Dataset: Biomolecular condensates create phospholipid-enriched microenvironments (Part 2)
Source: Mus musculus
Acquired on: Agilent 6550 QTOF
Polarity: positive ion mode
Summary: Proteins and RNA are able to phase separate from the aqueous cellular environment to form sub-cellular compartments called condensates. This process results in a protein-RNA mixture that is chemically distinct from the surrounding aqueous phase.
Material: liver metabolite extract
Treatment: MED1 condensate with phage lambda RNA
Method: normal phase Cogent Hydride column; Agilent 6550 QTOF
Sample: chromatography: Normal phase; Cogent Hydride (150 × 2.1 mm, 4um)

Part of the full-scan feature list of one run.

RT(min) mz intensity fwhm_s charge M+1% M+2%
0.73 256.2 1.9e4 18 - - -
0.73 296.1 1.7e4 41 - - -
0.73 697.3 1.3e4 14 - - -
0.73 454.4 1.1e4 23 - - -
0.73 235.2 1.0e4 18 - - -
0.73 167.1 8.7e3 8 - - -
0.73 600.5 7.1e3 6 - - -
0.75 181.1 3.5e4 10 - - -
0.75 386.3 3.4e4 17 - - -
0.75 332.2 3.2e4 5 1 36 -
0.75 216.2 2.3e4 17 - - -
0.75 279.2 1.9e4 35 - - -
0.75 228.2 1.5e4 18 - - -
0.75 153.1 1.2e4 16 - - -
0.75 114.1 1.1e4 26 - - -
0.75 203.1 1.1e4 33 - - -
0.75 226.2 8.7e3 13 - - -
0.75 393.4 7.9e3 6 - - -
0.76 270.2 2.6e4 22 - - -
0.76 647.1 1.9e4 17 - - -
0.76 265.2 1.9e4 9 - - -
0.76 155.1 1.7e4 14 - - -
0.76 427.4 1.5e4 9 - - -
0.76 196.1 9.0e3 7 - - -
0.76 263.2 8.0e3 4 - - -
0.78 901.2 3.1e4 17 1 35 -
0.78 413.4 1.7e4 14 - - -
0.78 171.1 1.5e4 42 - - -
0.78 331.2 1.2e4 23 - - -
0.78 289.2 9.0e3 13 - - -
0.80 273.2 3.4e4 36 - - -
0.80 156.1 2.4e4 40 - - -
0.80 189.1 2.4e4 16 - - -
0.80 930.2 1.7e4 18 - - -
0.80 323.2 1.5e4 18 - - -
0.80 100.1 1.4e4 42 - - -
0.80 297.2 1.4e4 17 - - -
0.80 467.4 1.3e4 18 - - -
0.80 135.1 1.1e4 18 - - -
0.80 334.2 1.1e4 23 - - -
0.80 143.1 1.1e4 20 - - -
0.80 234.1 1.1e4 31 - - -
0.80 155.1 1.1e4 41 - - -
0.80 580.1 9.8e3 14 - - -
0.80 373.3 9.3e3 15 - - -
0.80 451.4 8.4e3 10 - - -
0.80 244.2 8.2e3 12 - - -
0.81 286.2 3.4e4 17 - - -
0.81 298.2 2.0e4 17 - - -
0.81 174.1 1.9e4 22 - - -
0.81 255.2 1.9e4 17 - - -
0.81 245.2 1.6e4 42 - - -
0.81 440.4 1.3e4 41 - - -
0.81 337.3 1.2e4 15 - - -
0.81 147.1 1.1e4 40 - - -
0.81 386.3 1.1e4 18 - - -
0.81 251.2 1.0e4 20 - - -
0.81 127.1 9.8e3 16 - - -
0.81 358.3 9.1e3 8 - - -
0.83 374.3 3.7e4 17 - - -
0.83 125.1 2.7e4 22 - - -
0.83 251.2 2.4e4 14 - - -
0.83 399.3 2.0e4 20 - - -
0.83 242.2 1.8e4 42 - - -
0.83 481.5 1.1e4 13 - - -
0.85 185.2 2.2e4 42 - - -
0.85 433.2 1.7e4 40 - - -
0.85 652.0 1.6e4 6 - - -
0.85 166.1 1.4e4 42 - - -
0.85 242.1 9.8e3 40 - - -
0.85 224.1 7.6e3 5 - - -
0.86 372.2 1.8e4 42 - - -
0.86 169.1 1.4e4 44 - - -
0.86 323.2 1.2e4 40 - - -
0.88 674.3 2.4e4 9 1 41 -
0.88 272.2 1.8e4 40 - - -
0.88 544.3 1.7e4 8 - - -
0.88 440.3 1.6e4 9 - - -
0.88 228.2 1.4e4 11 - - -
0.88 328.2 1.1e4 41 - - -
0.88 703.2 1.1e4 4 - - -
0.88 331.2 1.0e4 17 - - -
0.88 327.1 9.4e3 23 - - -
0.88 479.5 8.8e3 12 - - -
0.88 265.1 8.4e3 21 - - -
0.90 247.1 2.6e4 32 - - -
0.90 265.2 2.1e4 6 - - -
0.90 442.4 1.8e4 22 - - -
0.90 689.2 1.7e4 8 - - -
0.90 408.4 1.5e4 41 - - -
0.90 632.2 1.4e4 8 - - -
0.90 372.3 1.3e4 44 - - -
0.90 135.1 1.1e4 12 - - -
0.90 470.4 1.1e4 28 - - -
0.90 347.3 1.1e4 25 - - -
0.90 451.4 9.0e3 5 - - -
0.90 486.4 8.5e3 7 - - -
0.91 367.3 3.3e4 36 1 28 -
0.91 402.3 3.1e4 26 - - -
0.91 216.0 2.4e4 16 - - -
